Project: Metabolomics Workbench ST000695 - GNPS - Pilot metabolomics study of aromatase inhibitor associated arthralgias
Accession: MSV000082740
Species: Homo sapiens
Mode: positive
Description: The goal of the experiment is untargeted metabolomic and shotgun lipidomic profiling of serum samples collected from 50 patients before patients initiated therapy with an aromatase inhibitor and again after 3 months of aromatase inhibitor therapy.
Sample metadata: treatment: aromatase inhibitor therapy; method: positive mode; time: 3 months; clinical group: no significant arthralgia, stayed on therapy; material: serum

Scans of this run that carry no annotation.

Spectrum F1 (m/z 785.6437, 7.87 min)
184.074 (26%)  767.657 (3%)
785.648 (100%)

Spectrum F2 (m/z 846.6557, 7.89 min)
184.073 (17%)  787.662 (7%)
788.663 (100%)

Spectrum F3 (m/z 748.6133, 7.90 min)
184.073 (15%)  311.296 (1%)
607.563 (15%)  748.616 (100%)

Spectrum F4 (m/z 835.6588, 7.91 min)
652.595 (11%)  776.586 (21%)
835.660 (100%)

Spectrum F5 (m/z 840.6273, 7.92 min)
184.073 (53%)  782.565 (100%)
837.944 (4%)

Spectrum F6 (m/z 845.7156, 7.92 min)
184.073 (16%)  787.664 (100%)
845.714 (16%)

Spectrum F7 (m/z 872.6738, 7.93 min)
184.073 (15%)  813.680 (6%)
814.612 (5%)  814.682 (100%)

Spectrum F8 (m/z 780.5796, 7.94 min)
157.101 (1%)  184.073 (1%)
203.181 (1%)  322.351 (1%)
335.335 (1%)  361.273 (14%)
389.305 (1%)  420.320 (11%)
484.275 (1%)  597.475 (4%)
639.567 (8%)  721.474 (4%)
762.582 (1%)  780.573 (100%)

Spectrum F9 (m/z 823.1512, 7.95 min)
184.072 (95%)  185.070 (5%)
626.576 (15%)  626.596 (4%)
639.576 (16%)  652.596 (14%)
653.591 (22%)  750.579 (22%)
751.577 (15%)  763.568 (13%)
763.606 (11%)  764.597 (11%)
764.625 (11%)  776.582 (31%)
777.591 (27%)  809.568 (5%)
809.649 (94%)  810.584 (13%)
810.645 (100%)  813.642 (6%)
813.671 (8%)  823.151 (30%)

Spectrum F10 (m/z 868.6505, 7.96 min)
184.073 (10%)  792.665 (7%)
810.591 (100%)  868.659 (42%)

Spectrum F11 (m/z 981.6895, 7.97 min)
184.074 (12%)  787.663 (100%)
981.689 (21%)

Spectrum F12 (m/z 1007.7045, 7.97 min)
184.073 (11%)  813.678 (100%)
1007.702 (22%)

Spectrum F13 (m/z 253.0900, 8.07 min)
59.064 (45%)  116.968 (63%)
134.979 (5%)  195.036 (100%)
253.093 (10%)

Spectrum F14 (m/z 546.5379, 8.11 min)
133.086 (3%)  151.097 (65%)
529.550 (6%)  546.546 (100%)

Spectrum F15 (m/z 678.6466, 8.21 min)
59.064 (12%)  130.125 (1%)
262.253 (1%)  264.269 (2%)
413.315 (1%)  602.570 (2%)
602.589 (2%)  661.409 (2%)
678.644 (100%)

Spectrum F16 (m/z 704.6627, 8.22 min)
59.063 (7%)  184.075 (15%)
185.074 (3%)  195.044 (1%)
283.262 (1%)  370.348 (1%)
429.372 (1%)  628.603 (6%)
704.662 (100%)

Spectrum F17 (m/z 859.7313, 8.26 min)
184.073 (18%)  801.680 (100%)
859.727 (17%)

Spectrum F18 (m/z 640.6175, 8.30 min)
195.032 (4%)  282.281 (4%)
300.289 (4%)  339.292 (2%)
340.290 (5%)  341.294 (2%)
341.313 (2%)  369.333 (2%)
595.589 (2%)  604.576 (5%)
605.539 (28%)  622.607 (44%)
623.321 (4%)  623.544 (7%)
640.617 (100%)

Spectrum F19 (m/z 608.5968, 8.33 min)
236.237 (26%)  250.252 (12%)
572.572 (10%)  590.584 (100%)
608.596 (22%)

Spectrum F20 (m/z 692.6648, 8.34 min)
59.063 (11%)  184.072 (1%)
310.309 (1%)  328.947 (1%)
426.814 (2%)  498.418 (1%)
563.322 (1%)  593.602 (4%)
595.229 (2%)  598.576 (1%)
599.243 (1%)  613.257 (1%)
616.594 (4%)  632.424 (1%)
634.603 (1%)  657.336 (1%)
674.614 (1%)  675.435 (3%)
675.476 (2%)  675.648 (1%)
692.661 (100%)

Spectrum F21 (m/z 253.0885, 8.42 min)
59.063 (42%)  116.969 (60%)
134.979 (5%)  195.036 (100%)
253.089 (12%)

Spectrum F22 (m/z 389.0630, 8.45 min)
116.969 (24%)  195.037 (100%)
371.057 (20%)  389.069 (6%)

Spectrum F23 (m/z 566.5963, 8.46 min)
59.063 (27%)  195.034 (20%)
298.351 (3%)  371.042 (20%)
372.056 (39%)  548.368 (11%)
549.509 (35%)  550.620 (61%)
550.638 (9%)  550.661 (4%)
566.595 (100%)

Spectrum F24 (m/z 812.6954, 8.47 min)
184.072 (13%)  264.267 (22%)
614.617 (12%)  632.630 (42%)
794.680 (100%)

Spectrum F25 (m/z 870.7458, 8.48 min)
184.072 (4%)  632.625 (3%)
632.645 (2%)  778.605 (1%)
794.644 (2%)  794.686 (9%)
810.638 (2%)  811.566 (2%)
812.605 (32%)  812.688 (3%)
834.690 (2%)  837.672 (3%)
840.678 (4%)  870.738 (100%)

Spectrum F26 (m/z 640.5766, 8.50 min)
339.288 (49%)  341.306 (51%)
605.547 (100%)  623.560 (8%)
640.583 (55%)

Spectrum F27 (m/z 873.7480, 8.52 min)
184.073 (16%)  815.695 (100%)
873.746 (13%)

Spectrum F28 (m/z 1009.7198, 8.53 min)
184.073 (12%)  815.694 (100%)
1009.722 (25%)

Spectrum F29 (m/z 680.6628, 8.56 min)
59.063 (12%)  236.236 (1%)
264.265 (1%)  439.207 (1%)
495.265 (3%)  551.322 (2%)
604.596 (3%)  607.391 (4%)
622.618 (1%)  662.648 (1%)
663.447 (13%)  680.662 (100%)

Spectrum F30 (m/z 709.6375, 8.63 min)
59.064 (39%)  195.033 (3%)
262.258 (4%)  264.271 (4%)
411.045 (3%)  496.267 (6%)
552.323 (3%)  604.593 (3%)
618.627 (2%)  622.596 (2%)
630.602 (6%)  630.636 (10%)
633.604 (4%)  633.639 (2%)
646.614 (9%)  646.672 (2%)
648.623 (10%)  648.643 (2%)
649.363 (2%)  652.221 (3%)
664.449 (10%)  664.659 (6%)
667.248 (4%)  668.226 (22%)
668.252 (12%)  668.343 (16%)
692.456 (11%)  709.640 (100%)

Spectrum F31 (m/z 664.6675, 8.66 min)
59.063 (12%)  278.269 (1%)
278.285 (5%)  279.283 (5%)
280.289 (1%)  297.291 (3%)
496.271 (2%)  551.332 (3%)
552.323 (3%)  606.590 (3%)
629.550 (6%)  646.605 (5%)
646.636 (24%)  647.536 (2%)
647.565 (2%)  647.658 (4%)
647.674 (1%)  664.666 (100%)

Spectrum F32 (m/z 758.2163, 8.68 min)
147.065 (1%)  184.073 (8%)
221.081 (2%)  267.001 (1%)
281.050 (14%)  295.099 (2%)
299.061 (2%)  324.985 (1%)
326.971 (2%)  341.020 (6%)
355.068 (6%)  359.027 (2%)
415.032 (5%)  429.080 (4%)
429.101 (2%)  503.104 (10%)
741.181 (1%)  758.213 (100%)

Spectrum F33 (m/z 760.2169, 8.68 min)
124.997 (1%)  149.041 (1%)
184.074 (14%)  185.076 (2%)
195.036 (1%)  221.084 (2%)
223.068 (2%)  281.048 (6%)
281.067 (1%)  282.051 (3%)
283.048 (5%)  299.054 (1%)
341.008 (2%)  342.021 (1%)
343.014 (3%)  355.069 (3%)
356.060 (1%)  357.062 (3%)
371.056 (3%)  372.056 (2%)
415.040 (1%)  416.038 (1%)
429.086 (1%)  431.086 (5%)
503.117 (3%)  504.103 (3%)
505.103 (9%)  760.213 (100%)

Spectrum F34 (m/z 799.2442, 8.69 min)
59.064 (9%)  59.073 (3%)
184.073 (8%)  217.017 (40%)
411.043 (58%)  587.047 (20%)
594.556 (2%)  605.050 (12%)
605.084 (3%)  759.559 (3%)
799.239 (100%)

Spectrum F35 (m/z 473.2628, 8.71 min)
59.062 (17%)  59.075 (9%)
116.968 (2%)  195.033 (61%)
195.049 (24%)  237.077 (38%)
279.072 (6%)  279.095 (35%)
390.974 (13%)  473.264 (100%)

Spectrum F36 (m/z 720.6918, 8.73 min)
59.063 (8%)  184.073 (5%)
317.216 (2%)  579.058 (1%)
579.516 (5%)  579.537 (8%)
644.605 (1%)  644.633 (1%)
667.444 (1%)  703.557 (1%)
720.693 (100%)

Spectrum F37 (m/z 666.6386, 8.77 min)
252.267 (7%)  264.270 (25%)
311.289 (9%)  367.331 (7%)
369.347 (17%)  618.613 (7%)
630.612 (28%)  631.570 (15%)
648.625 (100%)  649.293 (11%)
658.600 (9%)  666.630 (87%)

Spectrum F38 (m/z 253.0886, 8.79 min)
59.064 (41%)  116.968 (59%)
134.979 (5%)  195.036 (100%)
253.090 (11%)

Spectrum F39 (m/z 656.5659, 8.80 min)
183.178 (6%)  239.233 (7%)
309.056 (7%)  327.048 (4%)
355.285 (9%)  369.297 (15%)
369.345 (5%)  383.313 (100%)
411.342 (61%)  439.376 (97%)
467.406 (24%)  495.439 (26%)
523.476 (64%)  551.501 (32%)
579.328 (9%)  579.345 (6%)
579.525 (8%)  591.375 (13%)
621.585 (36%)

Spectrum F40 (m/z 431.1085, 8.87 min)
116.967 (17%)  195.035 (64%)
237.083 (100%)  431.112 (7%)

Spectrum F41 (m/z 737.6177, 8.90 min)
59.062 (5%)  178.999 (1%)
620.612 (3%)  620.648 (3%)
632.622 (1%)  638.635 (11%)
650.629 (7%)  702.569 (2%)
720.509 (2%)  720.576 (4%)
720.604 (2%)  737.613 (100%)

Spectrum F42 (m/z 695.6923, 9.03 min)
264.268 (30%)  580.539 (14%)
614.623 (7%)  632.628 (100%)
650.643 (46%)  660.604 (5%)
695.698 (13%)

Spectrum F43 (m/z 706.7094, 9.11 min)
59.064 (17%)  125.003 (5%)
184.061 (6%)  184.074 (23%)
195.035 (12%)  369.348 (21%)
407.336 (13%)  648.655 (33%)
671.587 (33%)  689.707 (37%)
689.731 (17%)  706.705 (100%)

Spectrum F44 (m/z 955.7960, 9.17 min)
59.063 (3%)  184.073 (3%)
185.073 (1%)  195.035 (1%)
577.517 (1%)  654.495 (1%)
759.557 (2%)  760.578 (6%)
761.574 (20%)  761.598 (6%)
761.625 (3%)  835.666 (1%)
896.653 (3%)  896.683 (1%)
897.725 (1%)  955.796 (100%)

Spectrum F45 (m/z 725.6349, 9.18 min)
58.922 (2%)  59.063 (23%)
542.480 (10%)  680.679 (2%)
689.706 (7%)  725.641 (100%)

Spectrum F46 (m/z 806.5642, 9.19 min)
184.072 (12%)  493.395 (1%)
535.492 (1%)  551.502 (1%)
747.485 (2%)  747.511 (1%)
806.560 (100%)

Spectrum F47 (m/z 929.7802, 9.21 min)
59.063 (5%)  60.062 (1%)
184.082 (2%)  195.029 (2%)
612.260 (1%)  631.486 (4%)
735.553 (3%)  735.583 (8%)
746.653 (2%)  832.535 (3%)
836.529 (2%)  850.529 (1%)
870.544 (2%)  870.610 (3%)
870.637 (1%)  870.667 (1%)
871.691 (8%)  894.629 (3%)
894.675 (2%)  902.464 (1%)
902.484 (3%)  902.504 (2%)
903.706 (1%)  912.736 (1%)
912.774 (1%)  913.444 (2%)
929.779 (100%)

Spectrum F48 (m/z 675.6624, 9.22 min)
360.352 (88%)  640.626 (100%)
675.660 (38%)

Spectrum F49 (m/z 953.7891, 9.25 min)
184.073 (7%)  279.161 (6%)
640.602 (4%)  640.627 (5%)
758.565 (13%)  759.569 (69%)
953.786 (100%)

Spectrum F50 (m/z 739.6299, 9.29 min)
59.062 (11%)  195.042 (8%)
642.505 (11%)  680.610 (100%)
681.610 (63%)  739.624 (50%)

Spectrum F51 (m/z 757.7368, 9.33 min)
83.087 (2%)  100.112 (24%)
184.071 (2%)  337.238 (4%)
338.242 (4%)  355.251 (1%)
697.589 (14%)  715.604 (1%)
757.741 (100%)
